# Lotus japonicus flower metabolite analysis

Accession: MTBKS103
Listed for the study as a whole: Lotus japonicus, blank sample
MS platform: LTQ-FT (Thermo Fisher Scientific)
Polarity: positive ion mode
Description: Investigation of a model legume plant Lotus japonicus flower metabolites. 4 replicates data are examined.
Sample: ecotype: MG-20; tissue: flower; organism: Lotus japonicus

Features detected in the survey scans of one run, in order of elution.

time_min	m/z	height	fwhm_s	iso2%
33.04	322.295	1.9e3	12	-
33.08	324.205	5.9e3	3	-
33.08	607.204	2.1e3	6	-
33.11	857.272	3.7e3	13	-
33.13	285.210	1.3e3	4	-
33.16	372.260	4.6e3	28	-
33.16	786.286	4.8e3	9	-
33.17	399.162	1.2e4	8	-
33.19	549.057	4.1e3	8	-
33.24	484.078	1.4e4	7	-
33.24	716.128	1.1e4	7	-
33.24	948.178	8.6e3	5	-
33.24	983.123	6.7e3	5	-
33.24	303.050	6.7e3	8	-
33.24	492.064	4.6e3	3	-
33.24	947.189	3.2e3	3	-
33.26	293.055	9.6e3	12	-
33.26	627.159	9.5e3	9	-
33.26	510.162	8.5e3	10	-
33.26	1393.309	6.0e3	4	-
33.26	1411.336	4.4e3	3	-
33.30	250.210	9.7e3	12	-
33.32	1059.267	1.4e4	7	-
33.34	697.165	1.3e4	8	-
33.35	358.087	9.8e3	12	-
33.35	640.226	9.5e3	9	-
33.35	267.236	5.5e3	91	-
33.36	618.153	1.2e4	9	-
33.42	1252.368	9.3e3	4	-
33.45	1197.300	9.1e3	7	-
33.46	1178.325	7.9e3	5	-
33.47	1161.299	1.3e4	6	-
33.49	1162.307	6.9e3	5	-
33.50	603.134	1.7e4	4	-
33.53	391.285	7.8e3	194	-
33.56	540.246	7.0e3	7	-
33.57	460.146	4.9e3	5	-
33.57	388.255	2.7e3	12	-
33.60	664.162	1.5e4	4	-
33.60	1298.369	1.5e4	7	-
33.60	381.090	6.8e3	7	-
33.60	725.127	4.6e3	9	-
33.62	1303.325	6.2e3	5	-
33.62	686.232	3.9e3	6	-
33.62	239.149	2.3e3	5	-
33.63	285.211	1.9e3	4	-
33.65	360.576	2.8e3	4	-
33.66	446.297	4.3e3	6	-
33.68	479.120	1.9e3	4	-
33.71	357.118	6.5e3	9	-
33.74	322.295	2.3e3	10	-
33.76	372.260	5.5e3	10	-
33.76	490.229	3.7e3	7	-
33.78	374.145	4.2e3	14	-
33.80	328.233	1.3e4	35	-
33.80	388.252	7.2e3	3	-
33.80	324.207	1.7e3	5	-
33.80	266.229	1.2e3	5	-
33.82	597.147	2.8e3	6	-
33.85	495.114	7.1e3	10	-
33.87	324.207	2.1e3	7	-
33.89	322.295	2.8e3	9	-
33.91	503.080	4.5e3	10	-
33.98	468.245	4.5e3	7	-
33.98	239.149	1.5e3	10	-
34.01	494.196	2.8e3	5	-
34.03	344.228	1.3e4	4	-
34.03	351.149	5.4e3	7	-
34.04	493.193	1.7e4	7	-
34.04	428.167	1.0e4	8	-
34.04	294.259	3.8e3	6	-
34.07	411.141	1.1e4	3	-
34.08	679.123	8.9e3	3	-
34.08	358.087	1.4e4	7	-
34.10	1192.344	8.1e3	2	-
34.11	1075.263	9.8e3	5	-
34.11	256.176	4.6e3	8	-
34.13	1208.807	1.5e4	10	-
34.16	640.226	1.2e4	12	-
34.16	391.285	7.2e3	3	-
34.18	1209.315	1.3e4	8	-
34.18	912.227	1.0e4	6	-
34.19	614.643	1.0e4	9	-
34.20	597.153	1.0e4	10	-
34.21	250.209	1.2e4	2	-
34.22	1075.261	7.6e3	3	-
34.22	912.730	3.9e3	4	-
34.23	614.141	1.6e4	13	-
34.24	961.334	8.6e3	5	-
34.27	618.153	1.7e4	7	-
34.30	372.127	8.5e3	9	-
34.31	344.228	5.7e3	18	-
34.34	435.093	1.7e4	9	-
34.34	368.175	3.2e3	3	-
34.37	319.079	4.6e3	8	-
34.37	835.229	4.4e3	6	-
34.38	610.215	4.3e3	8	-
34.38	294.259	3.5e3	11	-
34.40	240.179	1.4e4	3	-
34.40	436.098	7.9e3	5	-
